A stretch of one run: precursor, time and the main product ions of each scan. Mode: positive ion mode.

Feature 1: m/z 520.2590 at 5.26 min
mass: [133.1019,135.1149,217.0310,325.2136,326.2181,343.2248,344.2272,345.2281,517.2792]
intensity: [2,2,2,20,3,100,26,3,2]

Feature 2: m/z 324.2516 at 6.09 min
mass: [109.0295,209.1164,237.1037,324.2512]
intensity: [3,12,3,100]

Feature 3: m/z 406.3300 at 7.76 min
mass: [405.2626,406.2663,406.3284]
intensity: [26,11,100]

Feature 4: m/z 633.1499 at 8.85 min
mass: [123.0401,223.0645,224.0668,225.0453,283.1135,285.0029,286.0014,287.0073,299.0648,300.0616,301.0617,329.1689,355.0696,356.0744,357.0677,431.0894,631.5176,633.1513]
intensity: [3,6,3,2,3,3,2,5,2,3,4,3,5,4,7,3,3,100]

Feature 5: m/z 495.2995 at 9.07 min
mass: [95.0858,123.0406,133.0886,195.0983,255.1236,307.1538,437.2244,493.3087,495.3008]
intensity: [4,7,6,6,6,4,4,15,100]

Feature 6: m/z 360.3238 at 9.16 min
mass: [358.2637]
intensity: [100]

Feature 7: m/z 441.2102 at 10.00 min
mass: [89.0591,121.0630,123.0413,125.0199,132.9852,133.0844,163.0771,179.1045,181.0832,183.0666,193.0847,197.0760,209.0757,235.1243,237.1092,251.1242,295.1502,439.2145]
intensity: [77,60,85,33,35,86,39,67,42,37,34,67,100,35,81,46,48,37]

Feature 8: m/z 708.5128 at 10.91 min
mass: [439.2039,440.2086,495.2669,496.2691,497.2755,551.3297,552.3319,553.3370,607.3918,608.3951,609.3963,663.4550,664.4590,665.4637,687.4732,708.5151]
intensity: [14,2,83,26,4,95,34,8,100,37,7,79,41,9,2,21]

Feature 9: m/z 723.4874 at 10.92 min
mass: [439.2037,495.2669,496.2704,551.3289,552.3324,553.3340,607.3925,608.3956,609.3970,663.4555,664.4575,665.4616,685.4375,686.4399,687.4437]
intensity: [5,28,9,35,12,2,31,13,4,22,11,2,100,33,3]

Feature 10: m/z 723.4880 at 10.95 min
mass: [439.2041,495.2664,496.2693,551.3302,552.3325,607.3926,608.3937,663.4543,664.4584,685.4365,686.4403,687.4429]
intensity: [4,17,6,22,6,17,7,10,6,100,32,4]

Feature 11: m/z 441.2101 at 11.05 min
mass: [114.0686,123.0421,139.0341,177.0882,181.0848,183.0630,195.0999,197.0765,209.0772,225.0743,233.1914,237.1104,251.1215,255.1144,311.1458,439.2398,439.2665]
intensity: [30,100,31,52,38,37,43,56,43,37,28,96,47,31,37,35,43]

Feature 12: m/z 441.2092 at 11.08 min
mass: [121.0630,123.0429,133.0847,137.0561,181.0845,195.1017,209.0837,211.0878,223.0925,237.1075,239.1471,253.1452,267.1172,295.1498,439.2344]
intensity: [30,42,41,41,100,41,30,27,48,58,32,30,40,29,62]

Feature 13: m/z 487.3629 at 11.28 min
mass: [123.0404,137.0557,181.0817,197.0736,209.0801,233.1900,255.1203,279.1537,297.1289,485.2577,487.3619]
intensity: [10,8,10,6,6,5,7,7,5,5,100]

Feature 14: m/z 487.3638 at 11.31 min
mass: [123.0447,207.0801,209.0755,223.0939,233.1868,353.1947,487.3622]
intensity: [7,5,6,6,5,5,100]

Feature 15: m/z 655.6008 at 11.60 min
mass: [89.0599,123.0399,153.0498,181.0817,195.0993,197.0754,209.0733,221.1122,223.0934,285.1400,309.1653,653.3062,655.6008]
intensity: [3,3,3,3,3,5,5,4,5,3,3,3,100]

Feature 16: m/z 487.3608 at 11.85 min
mass: [123.0413,197.0789,209.0791,237.1089,253.1452,255.1198,297.1362,487.3629]
intensity: [7,6,7,5,5,4,5,100]

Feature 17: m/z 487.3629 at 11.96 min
mass: [121.0639,123.0406,179.0665,181.0813,209.0797,223.0954,255.1262,487.3640]
intensity: [7,12,6,6,10,7,6,100]

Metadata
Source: Homo sapiens
Mass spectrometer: maXis
Study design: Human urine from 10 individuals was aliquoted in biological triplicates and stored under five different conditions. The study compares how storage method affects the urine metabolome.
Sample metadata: material: urine; treatment: storage in freezer for 3 months
Study: Urine Storage Study 5.16.22
Tags: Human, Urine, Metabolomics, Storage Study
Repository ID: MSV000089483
